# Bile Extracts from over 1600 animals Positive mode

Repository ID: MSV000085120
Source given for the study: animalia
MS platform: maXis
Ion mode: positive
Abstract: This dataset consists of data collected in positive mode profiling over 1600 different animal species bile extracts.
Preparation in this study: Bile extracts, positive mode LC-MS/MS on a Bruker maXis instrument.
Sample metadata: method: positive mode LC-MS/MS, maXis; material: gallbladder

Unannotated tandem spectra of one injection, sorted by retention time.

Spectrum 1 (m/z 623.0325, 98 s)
Mz: [125.991,287.946,289.943,329.953,331.953,333.947,351.961,353.953,373.961,393.971,413.974,415.974,455.987,457.986,475.993,477.990,478.991,540.006,541.011,558.015,559.022,623.032]
intensity: [49,40,61,38,163,44,95,46,47,210,135,128,190,71,248,363,49,999,115,334,53,904]

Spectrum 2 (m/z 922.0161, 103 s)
Mz: [215.134,217.074,354.159,380.159,408.231,429.173,494.224,499.205,606.982,622.039,643.992,790.000,922.020]
intensity: [32,28,38,28,32,32,31,27,31,40,31,48,999]

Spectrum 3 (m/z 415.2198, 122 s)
Mz: [105.035,113.105,129.063,156.093,156.107,157.086,158.089,169.063,169.103,183.090,185.094,187.054,187.106,188.115,189.015,189.111,201.122,202.132,203.075,215.093,229.122,229.161]
intensity: [65,89,66,73,70,81,82,86,135,85,117,77,999,115,118,74,582,107,68,94,88,192]

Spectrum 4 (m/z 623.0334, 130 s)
Mz: [269.932,289.946,290.928,311.948,331.953,333.950,351.960,373.965,393.972,411.980,413.975,415.969,416.962,455.988,457.982,475.995,477.987,478.987,540.006,541.007,558.018,623.031]
intensity: [47,106,62,40,94,43,93,62,250,55,136,138,50,248,64,225,395,58,999,133,382,828]

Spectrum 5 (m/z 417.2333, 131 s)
Mz: [113.066,124.043,143.120,152.046,156.097,157.100,159.115,169.097,171.115,183.114,187.107,195.936,200.134,201.124,202.127,203.138,215.104,217.115,225.170,229.113,229.155,230.144]
intensity: [76,68,161,136,111,107,97,122,70,133,939,73,98,999,73,290,199,82,70,171,149,85]

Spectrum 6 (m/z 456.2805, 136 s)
Mz: [120.079,131.120,136.078,143.116,147.111,166.086,169.138,181.095,183.114,185.161,187.105,203.111,208.096,209.086,215.140,216.135,227.100,229.155,242.147,245.110,246.152,325.189]
intensity: [46,205,49,52,56,66,93,61,73,56,46,48,125,93,999,135,54,91,80,95,72,81]

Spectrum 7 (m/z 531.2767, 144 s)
Mz: [129.104,141.064,141.105,143.115,147.078,157.089,169.131,171.079,171.112,183.113,187.073,187.106,197.127,201.125,202.127,217.117,228.139,229.118,230.139,244.099,252.171,286.138]
intensity: [356,100,173,102,130,209,95,117,170,95,158,913,146,999,124,130,144,457,101,105,108,455]

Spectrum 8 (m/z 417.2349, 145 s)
Mz: [116.074,129.106,132.106,141.066,141.106,142.092,143.119,159.078,169.070,169.098,171.077,173.119,185.087,187.105,189.125,201.122,202.121,203.137,215.103,215.138,219.134,304.163]
intensity: [209,130,148,99,132,90,95,180,110,191,138,154,123,321,111,999,119,127,241,231,112,89]

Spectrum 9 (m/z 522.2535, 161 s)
Mz: [120.082,136.075,156.013,159.075,171.111,180.096,181.067,181.096,199.107,204.045,213.120,217.088,217.118,218.133,229.154,230.162,240.140,261.128,279.042,279.090,300.157,310.157]
intensity: [447,517,72,63,62,83,77,291,64,150,76,78,999,124,646,114,73,98,69,526,66,63]

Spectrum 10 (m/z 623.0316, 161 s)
Mz: [120.081,171.115,199.107,221.117,287.949,289.943,318.166,329.954,331.952,351.959,393.969,413.975,415.973,455.986,457.982,475.992,477.990,540.007,541.010,558.018,559.018,623.030]
intensity: [121,83,120,61,53,81,227,60,155,97,263,176,181,207,67,250,400,999,152,376,55,934]

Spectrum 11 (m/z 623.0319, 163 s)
Mz: [120.080,171.112,199.111,221.114,289.942,318.163,331.956,351.959,353.958,393.971,395.967,413.976,415.973,455.986,457.981,475.993,477.988,478.980,540.006,541.005,558.020,623.032]
intensity: [119,52,97,62,72,168,115,84,61,216,53,158,125,166,48,197,332,56,954,110,313,999]

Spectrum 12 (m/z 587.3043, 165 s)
Mz: [116.074,129.100,143.117,157.100,171.115,185.093,187.110,197.132,199.109,201.126,215.141,221.079,229.123,243.132,244.133,245.093,274.146,300.127,304.138,318.128,319.132,400.192]
intensity: [63,101,232,199,200,402,206,73,89,154,63,235,61,113,128,62,74,137,66,999,280,59]

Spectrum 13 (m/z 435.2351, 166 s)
Mz: [120.080,129.106,140.075,147.111,169.101,173.129,183.154,185.092,187.101,191.116,193.097,201.122,203.102,215.134,217.095,217.116,219.110,231.095,244.161,263.138,325.189,358.208]
intensity: [283,171,352,150,179,159,281,170,223,153,184,200,999,448,223,354,145,529,429,210,318,220]

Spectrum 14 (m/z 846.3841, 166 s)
Mz: [189.123,201.085,217.081,244.095,245.076,246.079,258.107,315.129,343.160,344.136,400.226,401.164,414.193,428.205,458.189,559.197,559.244,587.231,630.275,658.262,771.348,846.372]
intensity: [180,182,248,410,999,204,196,767,254,186,221,162,158,279,149,227,148,285,149,467,337,213]

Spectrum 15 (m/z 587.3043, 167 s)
Mz: [129.104,143.118,157.095,169.132,171.076,171.114,181.091,185.092,187.104,201.126,212.098,215.136,217.113,221.078,225.123,229.118,230.118,244.142,274.141,318.130,319.134,357.173]
intensity: [114,95,189,111,127,260,105,225,203,122,110,172,99,200,110,136,113,113,121,999,193,129]

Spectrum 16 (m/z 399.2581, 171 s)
Mz: [110.073,115.085,120.078,129.101,136.076,143.121,144.105,155.080,155.120,169.098,169.131,173.093,181.097,183.153,185.166,199.176,201.119,211.151,215.126,226.117,229.153,230.157]
intensity: [170,125,210,156,165,206,165,168,141,203,117,228,130,213,197,132,131,126,169,116,999,203]

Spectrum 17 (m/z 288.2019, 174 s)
Mz: [112.087,115.085,116.071,120.081,129.101,130.093,140.082,147.092,158.096,175.088,175.120,176.124,182.114,183.150,209.098,225.177,226.145,227.141,229.155,244.159,271.176,288.198]
intensity: [290,174,167,736,249,124,221,142,239,122,999,120,121,134,147,145,140,190,195,190,527,630]

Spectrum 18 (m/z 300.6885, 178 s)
Mz: [129.101,132.101,141.108,143.117,155.114,157.134,167.118,171.112,175.115,185.129,187.106,189.122,197.165,209.126,214.194,224.176,225.183,229.152,240.131,278.180,282.175,285.224]
intensity: [294,206,118,999,116,99,334,192,146,238,570,171,257,85,165,316,84,93,118,89,95,104]

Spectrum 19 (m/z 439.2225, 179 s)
Mz: [110.073,120.080,129.103,130.091,141.090,143.117,166.058,169.096,173.097,186.127,199.105,199.180,215.138,221.102,227.110,229.154,230.117,267.103,272.161,296.157,352.181,356.146]
intensity: [374,174,377,204,143,397,144,189,165,389,236,207,883,243,208,999,203,146,143,147,178,157]

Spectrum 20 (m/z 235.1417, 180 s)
Mz: [95.059,110.072,120.080,129.104,130.085,138.067,147.114,164.117,166.062,167.083,175.117,176.115,178.131,180.108,183.136,185.095,199.180,209.132,213.089,220.108,223.159,224.151]
intensity: [61,999,189,406,240,110,144,106,216,79,56,53,307,56,56,50,84,105,53,176,268,80]

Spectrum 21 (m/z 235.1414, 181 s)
Mz: [110.072,120.081,129.101,130.052,130.088,147.109,164.124,165.123,166.064,175.120,176.124,178.137,179.133,195.105,197.100,209.123,209.144,220.110,223.157,224.155,226.155,229.112]
intensity: [999,63,276,49,221,270,74,55,276,97,54,301,130,49,55,80,118,240,441,94,67,60]

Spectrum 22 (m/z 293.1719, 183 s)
Mz: [110.071,112.087,115.084,120.084,129.102,136.074,157.108,169.137,181.103,196.123,197.128,211.155,212.157,215.141,228.178,229.157,229.181,255.182,256.175,266.055,273.200,282.190]
intensity: [162,643,190,234,405,202,620,381,155,150,168,999,190,432,739,149,167,270,587,771,179,264]

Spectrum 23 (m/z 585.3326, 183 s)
Mz: [110.075,112.090,129.105,143.120,157.108,169.138,183.111,187.109,201.121,211.113,211.153,215.139,229.125,229.152,282.190,286.138,299.220,354.168,357.175,371.202,372.203,585.333]
intensity: [112,116,231,102,126,113,115,241,181,189,293,278,121,197,108,100,155,149,123,999,204,691]

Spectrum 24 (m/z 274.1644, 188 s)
Mz: [110.074,112.084,116.071,120.080,129.104,130.088,130.109,136.077,141.100,147.110,157.112,158.099,169.083,175.122,185.107,186.124,199.110,201.125,209.097,245.161,258.113,272.172]
intensity: [114,171,168,477,999,211,102,132,131,139,104,102,101,213,103,346,98,177,155,101,101,130]

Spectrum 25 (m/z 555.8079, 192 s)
Mz: [129.102,157.059,181.099,184.073,185.057,199.107,202.084,212.103,228.133,229.147,230.078,231.081,244.165,284.124,294.182,295.141,301.146,329.144,357.245,397.202,408.225,426.229]
intensity: [58,73,116,72,231,63,89,67,79,60,999,99,440,117,77,129,65,183,69,94,153,71]

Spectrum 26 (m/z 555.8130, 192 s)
Mz: [115.051,147.114,157.060,181.097,185.055,185.166,199.107,201.124,202.082,215.137,226.153,228.135,230.076,231.079,244.165,284.126,294.174,295.142,301.148,329.144,397.206,408.223]
intensity: [104,73,93,83,267,67,83,78,76,76,67,111,999,77,450,156,70,164,91,166,63,146]

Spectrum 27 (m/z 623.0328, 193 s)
Mz: [125.990,229.152,269.941,289.944,291.938,311.947,331.950,351.961,353.956,393.972,395.971,413.975,415.972,455.985,475.994,477.989,478.987,540.005,541.010,558.018,559.018,623.032]
intensity: [47,49,43,50,45,42,112,79,66,247,49,145,140,208,242,394,45,999,119,334,47,983]

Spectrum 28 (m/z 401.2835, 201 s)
Mz: [112.085,115.085,120.079,127.080,129.102,155.084,157.107,171.108,175.120,183.148,185.095,185.154,201.124,212.099,225.168,229.154,253.166,271.176,288.202,384.255,385.252,401.283]
intensity: [275,211,181,230,365,254,257,198,193,380,233,182,180,243,459,883,380,501,999,272,230,800]

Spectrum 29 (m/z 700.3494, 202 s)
Mz: [129.105,132.098,171.114,187.112,213.089,215.139,226.117,229.117,229.158,243.139,244.119,279.132,284.160,344.125,344.147,357.151,357.209,358.168,358.209,697.400,698.413,700.342]
intensity: [73,71,78,109,113,89,201,100,165,75,83,71,115,81,84,147,999,73,104,81,142,101]

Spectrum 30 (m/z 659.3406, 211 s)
Mz: [141.102,169.098,170.100,187.104,215.135,229.113,229.152,231.106,240.169,249.112,249.129,250.127,268.164,269.166,277.117,356.157,374.165,383.228,397.205,427.194,445.193,544.277]
intensity: [159,999,109,85,308,138,310,105,230,216,196,91,560,130,288,218,152,140,102,163,152,185]

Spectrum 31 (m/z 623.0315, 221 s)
Mz: [269.937,289.943,290.927,291.937,331.951,351.960,353.958,373.964,393.968,395.966,413.974,415.973,455.986,457.985,475.995,477.989,478.983,540.006,541.009,558.017,559.023,623.031]
intensity: [37,71,40,41,97,82,37,45,199,47,139,136,170,64,204,360,47,999,118,340,37,985]

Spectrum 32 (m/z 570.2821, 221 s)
Mz: [126.023,145.103,175.108,184.077,193.099,201.122,229.155,321.221,322.221,349.223,350.228,409.198,409.242,427.250,446.226,474.231,475.226,534.227,534.268,552.215,552.272,568.224]
intensity: [999,117,117,99,130,122,110,170,126,219,96,137,323,228,89,448,168,119,245,109,110,107]

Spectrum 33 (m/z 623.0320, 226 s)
Mz: [289.945,290.929,291.941,329.960,331.953,351.958,353.953,393.970,395.968,413.974,415.972,416.954,455.986,457.981,475.992,477.988,478.982,540.005,541.008,558.017,559.021,623.031]
intensity: [70,38,39,37,101,69,48,211,46,149,128,37,164,61,202,352,36,999,123,315,43,940]

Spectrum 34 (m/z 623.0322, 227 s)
Mz: [125.992,287.944,289.943,291.937,331.953,333.945,351.958,353.957,373.967,393.970,395.966,413.976,415.974,455.986,457.983,475.994,477.990,478.989,540.006,541.009,558.018,623.032]
intensity: [40,42,73,41,138,44,91,49,41,205,43,150,141,174,51,215,385,52,999,117,306,986]

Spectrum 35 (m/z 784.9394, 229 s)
Mz: [126.022,148.007,337.255,338.257,355.259,462.265,463.267,464.268,480.277,481.279,482.278,484.249,498.289,499.292,502.262,503.261,516.289,520.268,521.275,538.280,539.283,540.268]
intensity: [149,64,94,32,64,293,106,25,999,305,81,27,154,45,88,39,44,127,52,676,210,53]

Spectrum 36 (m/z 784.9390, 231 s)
Mz: [126.022,148.000,337.253,355.258,462.265,463.273,464.275,478.259,480.181,480.276,481.281,482.277,498.286,499.293,502.257,503.262,516.293,520.272,521.274,538.281,539.282,540.276]
intensity: [134,51,102,70,395,117,29,50,50,999,287,78,155,55,100,30,51,139,47,670,194,82]

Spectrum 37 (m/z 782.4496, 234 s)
Mz: [126.022,337.249,355.264,460.250,462.265,463.267,478.261,479.265,480.275,481.279,482.278,496.271,497.275,498.281,499.289,514.286,515.284,516.293,520.269,532.295,536.267,538.278]
intensity: [118,74,59,118,355,79,893,278,999,295,108,340,101,189,66,186,48,66,57,76,67,232]

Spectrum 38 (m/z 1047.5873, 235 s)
Mz: [126.021,307.241,335.235,353.246,460.251,461.254,462.257,478.261,479.264,480.266,481.266,496.271,497.274,498.273,514.281,515.286,516.284,532.293,533.294,534.296,536.266,1045.574]
intensity: [18,22,39,15,90,27,17,999,298,99,23,500,136,48,331,100,34,125,40,13,23,26]

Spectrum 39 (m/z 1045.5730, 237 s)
Mz: [126.023,307.241,335.235,353.247,371.260,460.251,461.255,462.261,478.261,479.264,480.265,481.265,496.272,497.275,498.273,514.282,515.286,516.281,532.293,533.299,536.267,1045.577]
intensity: [18,26,39,18,11,83,29,14,999,266,104,17,489,135,42,361,102,33,113,31,18,25]

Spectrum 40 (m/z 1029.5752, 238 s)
Mz: [126.022,335.235,337.252,353.248,354.250,460.251,461.251,462.264,463.267,464.271,478.261,479.264,480.276,481.280,482.280,496.272,497.274,498.284,499.287,514.282,515.286,516.285]
intensity: [130,125,94,111,41,237,76,618,172,49,768,223,895,225,44,999,324,212,59,574,169,71]

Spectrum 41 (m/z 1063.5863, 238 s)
Mz: [126.024,335.239,397.302,460.251,462.265,463.243,463.271,464.278,478.262,479.267,480.270,481.281,496.275,497.269,498.278,514.284,515.287,516.293,532.297,536.268,538.278,554.273]
intensity: [94,123,122,162,276,96,103,148,999,270,629,187,661,180,140,514,207,102,123,181,108,114]

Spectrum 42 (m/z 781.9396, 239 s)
Mz: [126.021,337.250,460.249,462.264,463.272,464.282,465.287,478.261,479.261,480.246,481.254,482.269,492.251,492.280,493.278,496.274,498.284,510.286,514.282,520.236,536.262,538.279]
intensity: [215,174,344,695,128,787,271,652,293,999,282,252,193,207,161,350,226,156,144,182,260,178]

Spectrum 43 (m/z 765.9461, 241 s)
Mz: [126.021,208.063,227.143,319.237,320.243,337.251,338.254,339.264,462.265,463.270,464.273,465.278,466.274,480.276,481.279,482.281,498.286,499.291,500.292,516.298,517.299]
intensity: [12,15,12,27,11,163,44,11,999,280,144,41,12,357,120,45,210,61,23,75,21]

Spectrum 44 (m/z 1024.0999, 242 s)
Mz: [337.251,462.136,462.265,463.271,464.270,465.286,480.276,481.197,481.280,482.282,498.149,498.287,499.289,500.296,501.295,514.292,516.298,517.301,518.294,1015.583,1016.581,1017.609]
intensity: [57,25,999,270,104,33,886,23,242,71,28,982,302,114,31,24,560,137,41,80,62,36]

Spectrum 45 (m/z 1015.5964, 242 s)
Mz: [126.024,208.063,209.134,227.145,319.239,337.251,338.251,462.093,462.266,463.269,464.269,465.277,480.273,481.204,481.280,482.276,498.284,499.236,499.285,500.293,516.296,517.301]
intensity: [21,12,12,15,34,195,44,12,999,316,130,27,353,14,111,41,194,17,58,16,67,15]

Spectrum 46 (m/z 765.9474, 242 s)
Mz: [126.023,208.061,227.140,319.240,337.253,338.223,338.259,462.266,463.267,464.277,465.275,466.285,480.278,481.279,482.285,483.270,498.286,499.294,500.300,516.242,516.304,517.299]
intensity: [22,13,19,25,186,20,53,999,296,175,54,16,365,94,36,15,184,67,21,15,59,46]

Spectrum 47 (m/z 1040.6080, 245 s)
Mz: [462.266,463.270,464.266,465.268,480.276,481.278,482.278,498.287,499.293,500.287,516.298,517.300,518.301,520.273,533.327,538.280,539.285,540.278,1031.595,1032.597,1033.598,1034.596]
intensity: [815,243,124,55,745,208,100,999,309,113,639,235,55,61,87,869,229,76,728,399,214,79]

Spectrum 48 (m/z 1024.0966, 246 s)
Mz: [337.250,462.266,463.267,464.269,480.278,481.284,482.285,483.275,498.286,499.293,500.290,501.301,516.171,516.298,517.216,517.299,518.306,538.273,1013.580,1015.592,1016.604,1017.606]
intensity: [57,999,185,87,626,216,65,35,800,192,85,24,29,510,25,119,48,27,30,93,70,27]

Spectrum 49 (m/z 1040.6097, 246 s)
Mz: [337.252,462.267,463.271,464.269,480.276,481.280,482.279,498.288,499.291,500.285,516.298,517.302,518.303,520.269,533.322,538.280,539.286,540.282,1031.599,1032.600,1033.600,1034.606]
intensity: [58,892,314,105,876,298,94,937,284,120,630,201,61,55,66,999,295,93,679,387,186,60]

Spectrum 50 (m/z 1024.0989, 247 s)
Mz: [337.248,462.266,463.267,464.270,480.276,481.285,482.286,498.175,498.288,499.209,499.292,500.293,501.296,516.296,517.303,518.294,538.276,1013.590,1015.531,1015.610,1016.619,1017.562]
intensity: [48,847,246,115,856,258,88,46,999,25,273,103,28,541,196,69,27,26,47,100,49,33]

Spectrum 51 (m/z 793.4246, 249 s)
Mz: [319.244,337.254,338.257,413.263,462.265,463.268,464.262,480.280,481.275,482.277,498.281,499.289,500.207,502.241,516.300,517.292,518.225,520.273,538.279,539.288,554.250,560.267]
intensity: [43,197,49,31,999,306,118,393,111,38,185,62,87,35,65,31,49,63,223,63,54,36]

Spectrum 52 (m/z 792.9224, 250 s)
Mz: [337.251,338.253,462.265,463.268,464.270,480.204,480.278,481.280,482.282,498.289,499.282,500.213,501.215,502.263,516.295,517.308,518.220,520.267,538.280,539.271,554.257,560.261]
intensity: [240,82,999,320,100,35,366,115,47,155,50,111,40,37,92,45,42,45,233,68,53,68]

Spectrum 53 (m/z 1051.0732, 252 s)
Mz: [337.250,413.261,462.264,463.271,464.265,480.275,481.279,482.284,498.203,498.287,499.289,500.287,516.298,517.303,518.304,520.269,533.325,538.280,539.285,1031.593,1032.599,1033.600]
intensity: [56,53,797,218,89,675,252,80,78,756,226,105,501,204,77,92,112,999,257,350,209,137]

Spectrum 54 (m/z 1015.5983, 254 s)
Mz: [126.021,208.065,319.240,337.208,337.252,338.252,462.095,462.266,463.169,463.269,464.271,465.281,480.159,480.274,481.283,482.270,498.289,499.292,500.284,516.297,517.297,538.283]
intensity: [26,15,45,31,197,48,14,999,12,364,122,37,16,387,133,59,246,93,17,66,13,20]

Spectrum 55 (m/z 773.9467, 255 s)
Mz: [126.021,208.064,227.141,319.242,320.246,337.251,338.255,462.265,463.269,464.267,465.265,480.276,481.280,482.277,498.288,499.289,500.289,516.298,517.302]
intensity: [14,12,11,27,11,161,41,999,300,90,16,438,132,39,280,80,26,103,32]

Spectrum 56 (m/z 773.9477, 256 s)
Mz: [126.020,227.144,319.241,337.251,338.255,462.266,463.269,464.267,465.267,480.277,481.279,482.280,498.288,499.290,500.289,516.298,517.302]
intensity: [11,13,26,155,41,999,318,90,19,437,133,34,280,80,25,101,27]

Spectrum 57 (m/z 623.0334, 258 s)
Mz: [269.937,287.948,289.944,290.927,329.957,331.952,351.958,353.954,393.969,395.959,413.975,415.972,455.987,457.982,475.992,477.990,478.988,540.007,541.008,558.016,559.019,623.032]
intensity: [52,43,77,46,47,114,81,45,231,40,136,140,196,81,230,358,56,999,102,326,45,965]

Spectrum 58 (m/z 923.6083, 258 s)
Mz: [126.023,227.135,319.238,337.250,338.250,406.302,462.141,462.267,463.270,464.257,465.260,480.277,481.259,482.286,498.288,499.290,516.315,517.296,554.238,790.002,921.848,922.019]
intensity: [29,28,56,212,80,25,26,999,343,109,28,343,56,37,142,76,55,30,38,27,46,565]

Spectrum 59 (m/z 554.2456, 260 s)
Mz: [135.051,147.116,148.004,175.146,184.076,185.079,395.255,413.255,484.227,500.222,501.217,502.252,518.169,518.219,520.240,520.272,536.165,536.234,537.237,538.237,552.235,554.244]
intensity: [16,14,39,15,83,16,28,14,20,35,13,20,13,49,14,17,17,103,26,14,17,999]

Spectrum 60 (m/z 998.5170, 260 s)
Mz: [126.016,208.070,337.251,338.252,450.263,462.265,463.269,464.226,464.283,468.273,480.207,480.277,481.276,482.283,486.290,498.286,499.293,500.284,512.279,516.296,520.250,538.279]
intensity: [38,34,217,73,145,999,320,35,86,34,55,345,119,56,46,169,50,33,32,53,35,115]

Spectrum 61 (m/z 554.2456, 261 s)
Mz: [148.007,175.150,184.070,244.061,282.087,337.251,402.237,413.269,438.298,457.336,475.329,484.241,502.257,518.149,518.222,519.227,520.275,536.162,536.231,537.240,538.239,554.247]
intensity: [50,23,74,46,28,50,20,26,24,22,20,24,34,20,54,23,26,22,124,38,26,999]

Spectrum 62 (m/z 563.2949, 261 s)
Mz: [120.990,130.051,138.026,154.053,171.079,184.073,187.084,199.069,200.058,217.080,218.078,249.047,249.113,337.256,411.264,411.326,428.255,524.234,560.180,560.261,561.216,561.274]
intensity: [148,880,168,92,116,160,92,365,270,999,104,83,85,199,86,88,164,102,118,579,132,440]

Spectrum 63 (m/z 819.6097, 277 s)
Mz: [184.074,337.249,339.268,341.246,353.227,354.281,355.276,356.282,359.260,360.266,372.288,373.289,374.292,390.298,391.301,408.241,408.307,409.313,412.308,417.268,423.254,430.284]
intensity: [50,193,56,248,67,999,314,70,148,52,670,240,52,249,70,74,676,131,52,57,53,67]
